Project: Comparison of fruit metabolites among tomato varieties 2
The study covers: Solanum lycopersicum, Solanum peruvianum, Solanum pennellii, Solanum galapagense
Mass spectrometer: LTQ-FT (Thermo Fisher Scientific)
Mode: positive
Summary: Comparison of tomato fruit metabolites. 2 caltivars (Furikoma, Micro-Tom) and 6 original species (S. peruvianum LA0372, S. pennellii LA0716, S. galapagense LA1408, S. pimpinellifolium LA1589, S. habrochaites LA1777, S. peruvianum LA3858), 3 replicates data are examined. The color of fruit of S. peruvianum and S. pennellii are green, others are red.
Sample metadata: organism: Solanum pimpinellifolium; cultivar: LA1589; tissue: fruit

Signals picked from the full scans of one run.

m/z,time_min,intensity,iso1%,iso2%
378.030,0.11,7.4e3,-,-
267.951,0.19,4.1e4,-,-
821.910,0.24,6.0e3,-,-
1114.555,0.29,1.7e4,95,-
415.701,0.29,8.6e3,-,-
810.382,0.32,5.4e4,84,-
236.184,0.32,3.6e4,-,-
1217.557,0.32,2.7e4,-,-
235.183,0.32,1.7e4,-,-
1361.265,0.32,1.4e4,95,-
1217.511,0.32,6.2e3,-,-
378.041,0.32,5.0e3,-,-
311.002,0.34,5.1e4,-,-
625.279,0.34,7.7e3,-,-
1080.894,0.34,6.5e3,-,-
1495.795,0.37,1.4e4,-,-
812.924,0.37,1.0e4,-,-
811.452,0.37,5.9e3,-,-
376.034,0.52,5.5e3,-,-
309.987,0.52,5.1e3,-,-
265.954,0.55,6.6e4,-,-
267.951,0.55,6.4e4,-,-
235.179,0.55,3.2e4,-,-
570.327,0.55,2.3e4,-,-
1119.737,0.63,7.6e3,-,-
821.914,0.65,8.3e3,-,-
1123.637,0.65,7.0e3,-,-
1140.671,0.70,8.8e3,-,-
1115.568,0.76,8.7e3,-,-
309.988,0.76,3.7e3,-,-
1125.693,0.78,9.4e3,-,-
609.222,0.78,4.6e3,-,-
309.005,0.81,4.6e4,-,-
359.746,0.81,8.5e3,-,-
269.812,0.81,7.0e3,-,-
1103.723,0.83,9.1e3,-,-
1114.573,0.83,7.9e3,-,-
311.001,0.86,5.3e4,-,-
265.951,0.86,6.1e3,-,-
818.394,0.86,4.3e3,-,-
